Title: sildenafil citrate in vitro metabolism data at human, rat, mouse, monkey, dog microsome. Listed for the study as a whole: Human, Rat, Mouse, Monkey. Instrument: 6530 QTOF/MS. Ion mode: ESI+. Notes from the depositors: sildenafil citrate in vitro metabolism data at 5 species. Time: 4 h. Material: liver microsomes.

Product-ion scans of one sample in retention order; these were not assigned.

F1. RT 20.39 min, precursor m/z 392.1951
    100.0488  62
    125.9416  16
    137.0573  27
    148.0259  18
    186.9050  25
    193.8517  16
    196.8693  21
    205.0477  20
    213.0753  44
    225.0776  19
    233.1166  23
    239.0723  18
    251.0797  22
    255.1074  27
    256.0904  100
    257.0897  37
    258.8929  16
    283.1163  23
    284.1236  50
    299.1154  76
    300.1169  20
    334.0632  21

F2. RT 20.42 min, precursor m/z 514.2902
    101.0510  24
    115.0987  22
    117.0564  41
    172.9787  16
    186.1300  31
    190.0692  57
    197.1275  16
    209.0919  33
    214.1676  26
    215.1355  100
    229.8886  56
    266.1545  34
    279.0620  45
    294.9177  18
    317.0557  19
    341.0826  30
    352.8172  20
    353.0115  15
    360.8353  25
    362.8044  45
    385.1256  22
    505.8377  37

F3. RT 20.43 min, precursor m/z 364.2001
    101.0629  100
    118.0746  33
    126.0824  12
    149.0974  24
    157.8880  10
    160.8923  8
    168.9005  53
    169.0640  41
    176.8872  29
    188.9278  63
    203.0836  59
    203.2524  9
    204.8364  9
    204.8924  19
    216.0784  43
    220.9154  71
    224.1985  10
    257.9061  20
    262.9863  50
    284.2720  10
    287.8494  21
    299.2310  8

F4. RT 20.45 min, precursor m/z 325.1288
    114.0513  12
    133.0479  31
    136.9053  14
    145.9425  25
    152.9836  10
    153.0579  44
    168.9663  22
    170.8708  9
    170.9763  20
    171.8667  21
    178.0159  12
    178.9571  10
    180.9908  38
    184.8922  16
    190.9261  14
    200.9237  8
    202.9081  100
    204.8906  15
    244.8860  12
    246.8634  12
    252.8604  10
    289.0236  7

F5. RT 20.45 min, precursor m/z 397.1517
    144.1680  11
    160.9250  28
    170.9428  24
    202.9024  20
    217.8271  14
    220.9285  41
    222.1933  12
    226.9394  15
    232.8753  17
    248.8034  100
    264.8151  54
    264.8926  36
    266.9369  19
    274.8262  26
    274.8618  13
    280.8930  58
    280.9401  18
    283.1135  11
    303.3263  11
    306.8338  18
    319.8183  26
    335.1674  11

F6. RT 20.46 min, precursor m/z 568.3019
    100.0484  100
    136.0049  8
    169.9698  16
    186.9241  29
    219.1073  8
    230.1977  7
    239.1239  8
    269.0911  7
    270.8552  9
    274.3237  16
    289.8591  33
    304.0020  19
    319.6590  8
    332.8374  21
    333.1648  9
    384.8662  50
    392.9156  36
    394.2293  29
    399.0372  37
    408.8428  22
    432.8696  11
    556.2241  12

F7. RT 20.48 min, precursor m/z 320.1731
    100.0448  100
    102.9443  24
    116.9635  29
    127.0618  45
    128.9598  28
    129.0604  29
    136.0711  25
    139.9061  28
    140.9109  61
    156.9515  43
    170.0574  48
    172.9324  38
    176.8816  25
    181.0978  26
    184.9024  79
    188.9097  61
    198.9330  33
    200.9228  32
    202.8785  80
    202.9133  45
    205.0444  64
    241.0905  45

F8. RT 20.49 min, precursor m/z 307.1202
    104.0223  6
    105.0317  5
    105.0767  7
    106.0358  7
    118.0429  35
    119.0577  8
    133.0652  24
    133.9970  29
    136.0702  7
    146.0366  25
    147.0446  12
    158.9103  8
    161.0579  48
    171.0445  17
    174.0283  15
    189.0600  40
    190.0514  8
    200.9624  5
    202.0267  49
    202.9132  31
    217.0513  100
    218.0520  23

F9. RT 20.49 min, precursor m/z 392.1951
    100.0478  100
    107.0911  31
    154.9875  26
    164.0822  44
    176.0831  29
    180.9539  27
    198.0766  26
    198.8890  42
    223.9198  39
    225.0751  55
    227.1000  33
    236.9175  38
    239.0977  26
    241.1030  23
    255.0845  70
    255.1153  55
    256.0932  28
    258.9138  95
    283.1238  39
    284.1313  47
    290.8521  51
    299.1138  49

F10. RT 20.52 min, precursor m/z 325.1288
    106.9726  20
    115.0101  30
    118.0652  13
    122.9416  24
    130.9612  12
    137.0560  37
    138.9836  58
    140.9025  23
    150.9696  10
    154.0918  10
    154.9649  33
    162.9475  18
    168.9438  13
    172.8558  15
    196.9594  10
    202.9070  100
    210.8934  12
    220.9156  24
    250.9036  7
    253.9251  16
    262.2094  15
    262.8914  12

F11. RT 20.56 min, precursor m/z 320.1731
    100.0480  100
    102.0209  24
    118.9163  12
    121.0600  22
    124.9396  29
    124.9676  42
    130.0813  8
    134.9593  19
    140.9639  22
    144.9197  27
    146.0565  14
    155.0459  19
    157.9694  14
    160.9427  12
    161.0544  22
    163.8521  36
    168.9980  18
    174.9687  14
    196.9541  18
    202.9090  45
    214.8623  35
    255.9859  13

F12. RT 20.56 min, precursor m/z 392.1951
    100.0497  100
    115.0082  22
    115.0496  34
    117.0475  30
    126.1234  63
    129.0785  20
    137.0630  34
    164.9504  27
    178.9456  23
    186.9046  14
    211.0956  16
    216.9444  36
    225.0923  15
    232.9644  33
    245.2599  17
    246.9160  33
    254.9594  14
    276.9437  39
    280.0768  37
    284.3322  39
    299.1112  17
    300.1239  21

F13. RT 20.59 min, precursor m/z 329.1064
    111.9759  37
    112.9018  61
    112.9622  19
    120.9468  100
    123.0377  19
    124.9393  28
    138.0690  69
    139.0370  54
    140.0243  45
    140.9139  66
    151.0206  27
    155.8973  18
    156.8821  37
    159.0541  27
    172.8537  33
    178.9475  92
    198.9320  48
    199.1187  26
    224.8808  55
    225.7697  20
    226.8771  24
    242.8918  89

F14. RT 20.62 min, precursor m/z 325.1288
    104.9388  19
    110.8835  100
    112.9615  31
    113.0586  65
    116.1407  15
    122.0629  16
    144.9330  27
    150.9560  25
    151.0418  22
    160.9137  23
    182.9545  18
    191.1821  22
    193.8651  31
    196.8649  45
    199.9256  62
    200.9192  21
    202.9066  99
    203.0799  50
    207.8810  46
    220.9220  92
    222.1339  14
    317.3322  14

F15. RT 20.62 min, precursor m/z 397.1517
    121.0580  46
    127.0781  100
    137.1016  15
    145.1034  27
    190.9191  27
    191.9683  35
    193.0917  21
    198.9304  50
    200.9792  43
    202.9093  18
    207.1204  18
    214.9071  26
    220.9102  78
    242.8975  12
    244.8980  29
    253.8616  24
    260.8885  26
    293.1472  18
    304.8504  32
    326.7695  12
    351.2138  18
    366.1234  23

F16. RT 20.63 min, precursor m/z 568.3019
    171.0554  73
    181.0931  100
    190.9111  94
    235.0264  39
    235.0699  36
    239.8962  40
    242.1262  18
    244.0025  13
    248.1640  13
    277.1419  17
    284.1213  62
    310.0877  74
    312.7934  51
    325.0892  30
    342.9018  12
    380.8237  38
    392.8121  28
    399.0837  20
    402.7710  15
    404.8760  16
    444.3670  17
    560.8854  34

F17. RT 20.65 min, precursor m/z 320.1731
    100.0469  100
    100.9562  9
    104.0213  9
    111.9849  10
    116.9349  12
    123.0787  11
    124.9545  21
    128.9235  8
    131.1564  9
    159.8926  20
    170.0744  16
    171.0224  12
    173.0188  18
    177.0537  15
    178.9196  13
    184.8965  14
    198.9299  10
    202.9110  28
    203.0394  19
    207.8698  17
    210.0643  23
    216.0777  11

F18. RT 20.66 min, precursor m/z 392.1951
    100.0471  30
    108.0402  22
    136.0669  54
    144.9366  26
    150.0667  39
    153.0183  62
    154.9654  15
    156.0253  37
    157.9766  100
    175.1122  26
    216.8922  20
    217.0417  26
    222.8764  17
    229.9118  38
    244.8885  31
    255.1312  20
    258.9042  34
    262.8853  13
    264.1746  16
    269.0951  50
    299.1138  25
    342.0527  15

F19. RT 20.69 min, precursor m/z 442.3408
    123.0814  16
    161.0974  24
    164.8710  59
    181.0899  33
    187.0630  20
    203.0173  15
    207.0315  25
    243.8675  18
    243.8947  15
    244.9872  46
    245.9993  46
    247.0268  100
    251.0045  22
    278.8540  52
    289.1571  19
    290.8137  37
    317.8755  32
    318.8505  19
    322.8002  63
    322.8601  16
    331.1026  14
    348.1794  13

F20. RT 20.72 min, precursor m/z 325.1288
    100.9456  48
    103.0059  27
    122.9422  16
    127.8791  29
    136.0655  14
    139.8900  18
    139.9164  17
    140.9512  15
    142.9376  11
    147.1125  16
    148.9422  32
    155.8681  16
    176.9089  18
    179.9141  10
    184.9191  42
    191.8793  27
    192.8794  44
    194.8812  21
    198.9364  12
    202.9143  100
    220.9270  13
    262.8865  10

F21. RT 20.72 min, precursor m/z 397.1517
    107.0423  67
    111.0232  18
    136.0573  100
    144.9376  41
    145.0079  16
    180.9745  16
    181.0596  18
    187.0702  21
    214.0781  37
    220.8191  23
    220.9138  20
    228.9227  20
    236.8919  25
    247.8612  55
    253.9616  16
    257.3119  37
    260.8955  43
    262.8853  55
    303.7952  32
    310.0605  18
    320.6716  18
    352.8867  34

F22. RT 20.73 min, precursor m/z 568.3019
    100.0473  100
    117.0481  23
    125.0594  28
    136.0707  26
    194.9793  37
    220.8781  35
    230.9072  7
    251.0988  10
    254.9217  21
    275.8359  12
    278.1525  21
    317.0599  22
    319.1504  16
    325.1285  41
    340.9378  16
    371.8514  9
    378.9543  10
    388.8153  14
    409.9360  10
    409.9686  7
    431.2445  9
    462.2349  9

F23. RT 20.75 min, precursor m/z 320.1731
    100.0456  100
    101.0454  34
    105.0177  22
    109.0683  13
    124.9389  22
    133.0123  25
    134.0367  24
    134.9971  42
    135.0780  65
    137.9655  14
    140.9514  19
    142.9342  15
    156.9526  28
    174.0477  17
    179.0352  57
    184.8988  71
    186.9067  16
    197.9375  15
    201.9204  51
    202.9111  49
    239.8938  18
    305.0873  17

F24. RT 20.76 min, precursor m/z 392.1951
    100.0479  100
    109.0639  19
    123.9676  19
    135.1165  15
    136.0642  29
    156.8879  25
    181.8793  35
    183.9703  16
    185.9040  17
    199.9264  36
    203.0854  10
    212.9344  47
    228.0741  46
    245.9664  15
    257.0624  25
    267.0164  16
    267.0876  16
    274.8331  15
    275.8623  27
    288.3458  18
    316.7614  11
    364.7595  21

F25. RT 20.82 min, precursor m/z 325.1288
    102.9669  17
    103.0383  11
    112.9318  30
    113.0560  14
    117.0753  37
    123.0299  10
    128.0655  27
    144.8645  23
    146.0517  9
    150.0283  29
    160.9413  21
    163.9299  32
    175.1169  10
    184.8987  13
    186.9124  24
    202.9107  100
    203.0580  15
    220.9201  77
    244.8772  25
    258.9005  20
    262.8968  10
    264.8821  11

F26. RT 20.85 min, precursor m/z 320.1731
    100.0469  100
    100.9240  26
    101.0540  23
    112.9322  8
    117.9565  18
    119.0404  9
    125.0591  17
    130.8834  19
    133.0996  13
    139.9159  13
    144.9458  7
    155.9664  28
    156.9570  13
    158.9613  15
    161.0420  12
    188.9214  10
    198.9259  19
    203.9511  13
    220.8584  7
    233.1091  10
    258.8669  17
    282.0966  18

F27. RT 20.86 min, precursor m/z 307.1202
    112.9716  12
    115.0562  15
    118.0390  28
    119.0421  13
    131.0025  11
    133.0641  54
    134.0003  25
    134.0677  10
    144.9186  13
    146.0363  35
    153.9275  19
    161.0620  49
    176.8828  9
    183.9000  11
    184.9086  9
    189.0559  59
    202.0280  78
    203.0326  13
    214.8641  8
    217.0500  100
    220.9188  14
    229.0510  10

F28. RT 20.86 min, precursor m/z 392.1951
    133.8234  14
    136.9347  100
    141.0200  30
    164.8760  26
    173.0766  12
    186.9137  12
    190.9186  28
    194.9950  19
    196.9098  78
    202.9000  31
    210.8457  42
    215.8506  12
    218.8664  34
    218.9571  19
    228.0025  44
    238.9535  14
    241.1234  75
    244.9419  24
    259.8806  16
    272.8858  12
    285.0958  18
    374.8195  12

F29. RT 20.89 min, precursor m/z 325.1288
    101.0225  19
    110.9798  18
    115.9757  17
    115.9937  8
    125.0283  6
    129.0206  18
    130.9630  6
    131.9195  17
    153.0149  55
    158.9527  11
    160.0193  14
    169.9289  21
    171.8612  6
    184.8972  54
    194.2181  9
    202.9103  100
    206.0318  8
    220.9193  48
    223.0438  6
    238.1256  9
    243.1163  10
    286.8987  21

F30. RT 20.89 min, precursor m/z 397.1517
    108.0431  16
    117.0735  17
    129.0692  59
    136.0614  19
    146.1122  55
    149.0503  40
    151.0938  23
    160.9614  100
    171.0710  15
    194.9150  44
    201.8995  54
    204.8222  28
    205.9794  13
    214.8525  16
    254.8410  14
    271.7423  13
    274.8788  25
    276.8990  23
    281.8309  31
    300.8734  26
    318.8818  52
    381.1932  14

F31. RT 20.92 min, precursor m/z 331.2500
    100.9661  73
    105.0751  28
    107.0849  100
    110.0962  52
    110.9759  20
    121.1007  84
    123.0767  22
    128.9502  24
    138.0095  39
    140.9113  67
    145.0153  49
    153.0485  52
    156.9122  23
    163.9164  40
    166.9166  39
    174.1431  83
    181.9244  44
    182.1095  28
    198.9268  39
    207.0346  32
    213.8566  35
    226.8751  29

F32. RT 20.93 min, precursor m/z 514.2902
    100.0506  100
    123.0451  16
    155.0988  9
    197.0451  7
    205.0763  8
    212.1944  8
    215.0202  11
    215.2331  9
    216.9115  17
    239.1274  8
    302.9565  15
    308.8863  12
    311.1068  37
    311.2477  10
    327.9867  53
    334.8702  8
    354.2494  10
    410.9593  14
    426.2780  76
    458.7979  38
    473.2215  20
    497.2971  15

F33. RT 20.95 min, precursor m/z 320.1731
    100.0441  93
    101.0536  50
    115.0609  23
    115.1003  7
    119.0359  27
    130.9615  7
    133.9207  16
    140.9549  50
    142.9437  46
    153.0088  15
    154.8869  29
    156.9289  7
    172.9326  42
    176.0360  11
    178.9407  38
    184.8936  50
    198.9282  20
    202.9063  100
    221.0495  10
    257.0832  31
    270.0483  23
    295.3614  6

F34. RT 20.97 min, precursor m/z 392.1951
    100.0471  100
    101.0508  46
    116.9271  29
    117.9807  48
    131.8448  13
    133.8977  17
    136.0535  29
    157.0486  11
    165.0907  6
    170.9818  25
    194.8981  15
    197.8851  24
    204.0704  22
    213.1213  32
    214.9593  14
    219.0736  24
    242.8880  12
    254.8859  11
    258.9091  19
    274.8373  11
    292.8442  18
    314.8059  8

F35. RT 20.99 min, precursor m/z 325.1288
    105.0630  48
    108.9639  40
    109.9642  14
    123.0836  19
    126.8766  25
    127.8799  30
    132.9746  29
    135.0802  21
    139.9157  68
    144.9139  20
    152.9832  44
    160.9609  18
    162.9008  18
    168.1040  23
    184.9083  42
    191.8935  20
    202.9070  100
    208.0292  33
    209.8784  36
    213.0288  29
    220.9262  28
    228.8855  22

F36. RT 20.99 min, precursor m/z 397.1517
    114.0941  29
    127.8793  24
    129.9985  20
    136.0621  71
    140.9524  100
    152.9793  32
    165.9931  27
    167.9282  30
    169.0819  92
    186.9115  19
    192.0336  20
    195.1238  34
    210.1602  28
    214.0470  20
    218.9731  35
    228.9784  53
    240.9140  40
    256.8894  25
    262.8852  46
    266.8978  50
    267.0719  19
    280.8983  51

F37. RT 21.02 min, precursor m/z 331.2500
    107.0854  17
    116.0357  27
    118.9572  22
    119.0842  100
    121.1011  53
    127.8795  10
    140.9576  36
    146.1010  22
    156.9191  11
    158.0918  14
    160.1153  14
    160.9240  27
    164.8712  29
    171.1118  25
    171.9076  98
    180.9246  17
    181.9539  14
    182.9157  19
    183.9147  46
    195.0585  24
    196.0353  25
    207.0376  13

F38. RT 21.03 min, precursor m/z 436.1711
    117.0887  11
    208.0917  20
    214.9265  11
    219.0921  14
    225.0832  15
    226.0796  13
    227.0910  18
    253.0918  17
    254.0912  22
    255.1299  17
    256.1000  24
    256.1553  17
    258.8427  16
    272.9087  11
    277.0361  9
    282.1162  21
    283.1217  100
    284.1254  48
    298.8750  10
    299.1133  50
    300.1076  9
    311.1599  12

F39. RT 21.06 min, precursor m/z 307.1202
    101.9680  9
    113.9609  9
    118.0414  10
    120.9543  10
    128.0627  14
    133.0640  60
    134.9990  10
    145.0636  15
    146.0373  64
    151.0412  9
    161.0579  79
    162.0615  16
    165.9230  14
    171.0401  10
    173.0603  14
    174.0263  11
    189.0556  58
    202.0257  99
    202.9036  21
    217.0501  100
    218.0537  45
    229.0473  21

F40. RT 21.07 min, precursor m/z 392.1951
    100.0465  76
    103.0334  53
    118.9236  75
    120.0432  55
    129.0264  32
    144.9402  72
    156.9027  72
    156.9807  60
    158.9043  24
    193.1076  43
    217.0510  100
    218.0512  56
    230.8413  24
    233.0286  25
    238.9253  45
    242.0860  31
    257.8294  96
    258.8577  73
    274.0866  87
    282.8985  76
    292.8433  90
    343.8959  38

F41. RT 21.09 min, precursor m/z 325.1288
    104.0266  18
    132.0906  13
    140.9091  23
    140.9401  10
    144.9467  48
    155.8820  7
    172.8643  31
    172.9314  35
    181.9357  9
    184.8982  14
    184.9485  21
    186.9038  8
    186.9355  6
    202.9100  100
    207.1092  29
    210.9017  39
    210.9961  6
    214.8597  34
    219.8850  16
    220.9384  11
    254.7332  8
    283.9160  9

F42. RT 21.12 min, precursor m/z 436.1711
    136.0539  8
    166.0982  7
    183.0544  7
    217.0392  6
    226.0872  12
    235.9965  7
    236.9414  6
    243.1178  7
    254.0804  11
    255.1301  10
    256.1266  8
    257.0868  6
    269.1030  6
    283.1199  100
    284.1244  21
    285.1360  6
    296.1240  11
    299.1160  31
    305.0421  7
    311.1489  6
    365.0993  12
    366.0902  9

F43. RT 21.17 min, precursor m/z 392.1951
    100.0468  100
    106.0878  17
    112.0804  15
    128.9595  30
    135.0575  12
    136.0580  73
    155.8359  23
    161.9093  35
    183.9021  40
    200.8922  15
    214.8549  30
    215.0273  26
    217.0503  79
    224.9139  20
    224.9904  9
    244.8750  28
    254.8839  15
    258.9028  26
    260.8964  11
    272.9031  10
    290.8980  12
    292.8488  85

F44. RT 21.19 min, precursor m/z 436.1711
    145.0372  5
    148.0567  8
    165.0806  11
    171.0847  6
    190.0873  5
    240.0895  7
    243.0923  6
    251.0837  6
    254.0837  13
    255.1274  50
    256.0914  15
    278.1157  6
    281.1042  6
    283.1217  100
    284.1208  44
    285.1425  5
    299.1135  29
    300.1262  7
    311.1440  9
    365.0921  9
    366.1034  11
    393.1217  8

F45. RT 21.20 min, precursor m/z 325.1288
    105.0664  25
    121.0384  14
    122.9465  28
    123.0535  33
    130.0724  43
    148.9280  23
    148.9748  24
    152.9509  52
    160.9141  12
    170.8661  47
    176.8892  37
    177.8802  41
    188.9323  66
    194.9487  30
    196.9631  67
    199.0678  36
    201.9789  74
    202.9125  63
    204.9148  100
    221.8694  19
    221.9674  70
    248.9137  66

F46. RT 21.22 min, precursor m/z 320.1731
    100.0486  44
    101.0607  20
    101.9477  36
    103.0073  16
    105.0658  28
    112.0683  27
    116.0614  23
    132.9204  12
    134.9156  22
    140.9565  15
    147.0512  17
    156.9578  28
    172.1235  22
    182.9157  18
    185.8097  15
    189.0538  34
    190.0335  28
    202.9043  100
    203.0273  26
    214.8313  19
    220.9252  44
    226.8697  31

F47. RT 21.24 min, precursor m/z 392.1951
    100.0468  100
    101.0476  26
    123.9764  29
    136.0593  23
    155.0310  43
    156.8878  22
    170.8622  31
    192.8518  39
    202.9063  54
    210.8996  29
    211.0280  20
    216.9164  15
    222.8820  47
    225.0918  32
    228.0157  52
    232.8596  16
    258.8906  31
    272.8673  25
    275.0907  27
    275.2843  21
    276.0114  33
    322.0799  32

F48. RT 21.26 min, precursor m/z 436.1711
    137.0542  18
    218.0100  10
    219.1164  14
    226.0887  30
    236.1189  10
    254.0833  14
    255.1261  49
    256.0923  14
    256.1310  28
    264.0923  16
    269.1382  13
    270.9177  9
    278.1162  17
    282.1058  10
    283.1185  100
    284.1281  41
    299.1162  31
    311.1418  43
    312.1680  15
    365.0831  74
    367.1050  13
    393.1257  20

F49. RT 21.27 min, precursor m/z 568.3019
    100.0460  21
    100.1219  16
    150.0550  24
    159.9069  13
    207.0435  14
    207.0725  19
    240.8234  12
    240.9380  36
    287.9134  34
    299.9017  14
    343.8023  32
    346.2129  26
    351.1705  49
    375.9737  25
    394.8405  38
    395.8268  54
    395.8862  89
    451.9055  20
    473.0934  18
    517.8243  18
    536.7942  100
    553.0441  20

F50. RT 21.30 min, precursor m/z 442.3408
    108.0445  44
    110.1003  31
    113.9505  66
    134.9821  17
    137.0626  100
    151.9598  43
    153.0424  47
    178.9556  67
    201.1530  15
    204.8878  35
    222.0479  47
    238.9176  50
    245.0862  46
    258.3076  49
    288.9031  59
    301.0737  53
    311.1906  21
    339.0358  42
    347.9894  22
    362.8338  24
    386.1755  15
    389.0383  34

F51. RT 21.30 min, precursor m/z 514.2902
    100.0448  18
    117.0506  20
    123.0378  17
    136.0717  7
    140.0672  11
    161.0776  39
    211.1496  23
    286.8092  6
    299.8667  11
    313.3643  9
    314.2054  8
    317.9169  12
    320.2682  5
    329.7503  100
    329.9709  9
    350.8689  8
    361.8223  6
    372.9883  7
    384.8388  13
    394.8428  11
    426.2997  7
    487.2473  7

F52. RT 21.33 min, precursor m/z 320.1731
    100.0476  98
    110.9549  39
    112.9603  47
    116.9228  100
    130.9505  70
    137.9347  31
    140.9191  50
    140.9606  92
    141.9549  31
    151.0450  48
    156.9152  20
    158.9118  89
    161.9052  43
    172.9347  41
    196.9576  22
    200.9088  41
    202.0213  22
    202.9107  94
    220.9281  24
    230.9591  38
    254.0056  61
    286.1619  58

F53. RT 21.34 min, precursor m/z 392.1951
    100.0466  100
    102.9315  7
    120.0219  7
    133.0900  9
    136.0627  54
    139.1665  6
    140.9193  23
    159.9910  7
    174.9904  6
    176.9992  9
    191.0874  9
    193.9724  43
    209.0779  7
    215.8469  7
    217.8676  35
    218.8632  30
    224.8758  20
    232.8723  27
    242.8806  52
    242.9552  12
    257.0762  6
    274.8427  12

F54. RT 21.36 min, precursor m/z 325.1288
    122.9451  25
    123.0637  11
    124.0327  39
    127.8778  24
    134.8956  42
    140.9120  20
    140.9499  37
    140.9913  24
    150.8360  21
    160.8984  21
    168.0862  28
    171.8674  20
    178.9583  27
    184.9138  21
    187.8018  14
    189.8601  20
    202.9087  51
    220.9175  100
    222.0856  13
    223.1053  10
    229.0723  48
    280.8003  12

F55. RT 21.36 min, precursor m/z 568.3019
    100.0451  100
    101.0452  33
    102.0532  28
    118.0263  44
    127.0851  47
    172.9967  17
    178.0954  13
    186.8997  25
    203.0813  27
    212.1057  31
    246.9410  74
    261.1259  21
    270.9053  18
    290.9158  14
    294.0457  20
    330.3654  14
    351.9158  25
    368.7990  13
    376.9602  29
    388.7738  15
    388.9146  12
    407.3174  17

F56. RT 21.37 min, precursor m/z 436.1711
    112.1105  21
    112.8730  15
    136.0579  29
    186.0703  24
    200.9509  30
    201.9525  16
    213.0909  12
    230.0594  16
    238.1044  30
    240.0989  39
    254.0821  43
    257.1095  22
    257.2027  12
    258.9216  12
    270.0879  42
    283.1191  100
    284.1282  28
    299.1090  32
    314.1659  44
    327.1315  32
    328.8695  31
    365.1025  52

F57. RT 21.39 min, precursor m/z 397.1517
    108.0468  27
    112.9704  76
    119.0849  16
    124.0499  12
    124.0869  72
    138.9798  83
    162.9679  100
    168.9669  53
    202.9052  59
    204.9037  20
    209.1177  37
    212.9125  58
    220.9128  39
    221.0861  79
    234.9226  12
    236.9244  95
    238.8462  32
    250.9147  64
    251.9621  41
    268.9665  21
    276.8850  25
    348.7413  13

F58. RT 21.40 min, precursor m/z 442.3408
    109.9687  33
    114.0369  43
    123.0492  59
    123.0860  16
    124.0492  40
    136.0616  15
    185.9057  13
    199.0954  41
    223.1427  16
    226.9301  29
    232.8697  44
    248.9197  60
    248.9847  17
    268.0433  17
    274.8434  80
    274.8953  72
    290.8341  100
    303.8529  95
    309.7650  13
    319.1284  38
    327.6751  37
    339.0839  44

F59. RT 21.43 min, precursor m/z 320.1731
    100.0519  83
    101.0431  73
    110.9776  79
    113.9645  15
    129.0086  20
    130.9180  39
    135.9163  87
    140.9591  32
    141.0526  43
    142.9049  30
    154.8934  21
    154.9611  57
    158.8962  44
    161.9135  15
    189.0543  42
    197.0603  23
    199.9290  31
    202.2318  19
    202.9073  100
    203.0266  20
    222.0033  44
    227.0289  80

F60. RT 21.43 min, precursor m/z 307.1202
    103.0568  7
    107.0456  9
    118.0414  23
    119.0418  7
    129.0183  13
    130.9879  7
    133.0676  27
    133.9986  10
    140.9578  8
    144.9696  7
    145.0717  21
    146.0341  47
    161.0617  45
    164.8819  15
    174.0397  36
    189.0553  32
    202.0292  95
    202.9149  32
    203.0329  10
    217.0500  100
    218.0533  8
    229.0580  16
